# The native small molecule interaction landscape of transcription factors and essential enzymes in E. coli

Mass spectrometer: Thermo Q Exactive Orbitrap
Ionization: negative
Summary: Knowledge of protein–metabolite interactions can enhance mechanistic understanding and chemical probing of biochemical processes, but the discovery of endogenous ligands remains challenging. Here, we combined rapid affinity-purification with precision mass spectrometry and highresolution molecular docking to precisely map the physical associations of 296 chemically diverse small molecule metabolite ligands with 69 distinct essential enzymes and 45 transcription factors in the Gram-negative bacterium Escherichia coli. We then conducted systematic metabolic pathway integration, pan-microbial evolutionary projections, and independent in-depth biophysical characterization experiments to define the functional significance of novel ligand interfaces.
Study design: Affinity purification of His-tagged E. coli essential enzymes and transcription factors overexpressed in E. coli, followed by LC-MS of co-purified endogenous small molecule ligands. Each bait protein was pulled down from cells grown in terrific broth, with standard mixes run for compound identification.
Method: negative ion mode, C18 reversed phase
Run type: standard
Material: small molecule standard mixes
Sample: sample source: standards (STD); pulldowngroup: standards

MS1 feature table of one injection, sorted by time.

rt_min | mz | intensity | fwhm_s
1.81 | 360.009 | 1.1e4 | 12
1.81 | 360.142 | 1.0e4 | 6
1.81 | 451.963 | 1.0e4 | 10
1.81 | 593.117 | 9.9e3 | 7
1.82 | 167.833 | 7.7e4 | 29
1.82 | 281.998 | 5.8e4 | 13
1.82 | 406.015 | 5.7e4 | 12
1.82 | 422.113 | 5.3e4 | 9
1.82 | 421.985 | 4.6e4 | 12
1.82 | 436.105 | 3.9e4 | 10
1.82 | 549.213 | 3.2e4 | 5
1.82 | 317.830 | 1.9e4 | 18
1.82 | 324.037 | 1.8e4 | 12
1.82 | 412.084 | 1.8e4 | 9
1.82 | 165.022 | 1.8e4 | 29
1.82 | 306.033 | 1.6e4 | 13
1.82 | 317.031 | 1.5e4 | 11
1.82 | 190.858 | 1.4e4 | 22
1.82 | 296.950 | 1.3e4 | 11
1.82 | 515.964 | 1.3e4 | 14
1.82 | 276.056 | 1.3e4 | 10
1.82 | 320.952 | 1.2e4 | 13
1.82 | 376.107 | 1.2e4 | 8
1.82 | 223.839 | 1.2e4 | 64
1.82 | 395.985 | 1.1e4 | 16
1.82 | 260.079 | 1.0e4 | 11
1.82 | 246.967 | 1.0e4 | 21
1.82 | 489.966 | 9.8e3 | 12
1.82 | 290.055 | 9.1e3 | 11
1.82 | 371.032 | 9.1e3 | 12
1.82 | 168.832 | 8.4e3 | 21
1.82 | 285.080 | 8.4e3 | 48
1.82 | 171.014 | 8.1e3 | 7
1.84 | 161.841 | 4.3e4 | 25
1.84 | 186.991 | 3.1e4 | 11
1.84 | 222.850 | 2.5e4 | 31
1.84 | 247.013 | 2.1e4 | 12
1.84 | 166.865 | 1.9e4 | 30
1.84 | 611.953 | 1.6e4 | 13
1.84 | 217.107 | 1.3e4 | 16
